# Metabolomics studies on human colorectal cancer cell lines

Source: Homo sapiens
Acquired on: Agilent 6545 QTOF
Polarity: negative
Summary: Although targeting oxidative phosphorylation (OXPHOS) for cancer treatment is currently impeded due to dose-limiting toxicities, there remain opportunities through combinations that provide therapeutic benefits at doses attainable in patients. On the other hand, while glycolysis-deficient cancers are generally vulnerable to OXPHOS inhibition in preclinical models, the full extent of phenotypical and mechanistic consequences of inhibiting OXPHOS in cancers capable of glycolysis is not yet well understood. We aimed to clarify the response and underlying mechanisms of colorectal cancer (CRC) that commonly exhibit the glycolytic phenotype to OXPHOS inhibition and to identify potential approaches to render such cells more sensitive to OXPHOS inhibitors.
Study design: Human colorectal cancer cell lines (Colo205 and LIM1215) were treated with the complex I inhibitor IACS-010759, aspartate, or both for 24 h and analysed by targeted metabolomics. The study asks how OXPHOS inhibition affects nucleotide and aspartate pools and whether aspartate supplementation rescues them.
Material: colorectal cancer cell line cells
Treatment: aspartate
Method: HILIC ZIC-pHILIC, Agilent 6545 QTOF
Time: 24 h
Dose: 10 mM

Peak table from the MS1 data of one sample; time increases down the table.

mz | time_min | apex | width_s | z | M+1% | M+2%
416.088 | 24.83 | 3.2e3 | 60 | - | - | -
197.973 | 24.83 | 2.5e3 | 15 | - | - | -
252.998 | 24.83 | 2.2e3 | 7 | - | - | -
426.079 | 24.84 | 3.0e3 | 43 | - | - | -
329.092 | 24.84 | 2.6e3 | 243 | - | - | -
335.040 | 24.84 | 2.0e3 | 3 | - | - | -
310.911 | 24.87 | 4.0e3 | 18 | - | - | -
233.039 | 24.89 | 2.0e3 | 7 | - | - | -
198.959 | 24.90 | 9.5e3 | 5 | - | - | -
344.062 | 24.92 | 2.3e3 | 38 | - | - | -
177.912 | 24.93 | 2.3e3 | 11 | - | - | -
417.095 | 24.95 | 9.3e3 | 8 | - | - | -
253.018 | 24.95 | 3.8e3 | 20 | - | - | -
197.972 | 24.95 | 2.2e3 | 7 | - | - | -
316.889 | 24.95 | 2.0e3 | 82 | - | - | -
139.002 | 24.96 | 2.2e3 | 20 | - | - | -
485.902 | 24.97 | 5.2e3 | 6 | - | - | -
373.082 | 24.97 | 2.6e3 | 71 | - | - | -
96.990 | 24.98 | 3.3e3 | 11 | - | - | -
196.922 | 25.02 | 5.3e3 | 3 | - | - | -
252.997 | 25.02 | 2.7e3 | 8 | - | - | -
466.892 | 25.05 | 3.3e3 | 7 | - | - | -
326.030 | 25.05 | 2.9e3 | 16 | - | - | -
254.919 | 25.06 | 2.0e3 | 53 | - | - | -
417.095 | 25.07 | 8.4e3 | 10 | - | - | -
418.076 | 25.07 | 5.0e3 | 197 | 1 | 23 | -
139.000 | 25.07 | 2.1e3 | 20 | - | - | -
232.930 | 25.08 | 7.2e3 | 20 | - | - | -
391.092 | 25.10 | 2.3e3 | 54 | - | - | -
252.998 | 25.11 | 2.7e3 | 6 | - | - | -
146.040 | 25.16 | 4.0e3 | 377 | - | - | -
373.081 | 25.16 | 1.9e3 | 8 | - | - | -
145.113 | 25.19 | 3.0e3 | 18 | - | - | -
485.902 | 25.20 | 6.2e3 | 6 | - | - | -
145.098 | 25.20 | 5.5e3 | 18 | - | - | -
326.034 | 25.20 | 2.6e3 | 3 | - | - | -
253.015 | 25.21 | 3.9e3 | 18 | - | - | -
198.961 | 25.22 | 8.2e3 | 3 | - | - | -
128.022 | 25.22 | 2.2e3 | 10 | - | - | -
250.947 | 25.27 | 6.3e3 | 137 | - | - | -
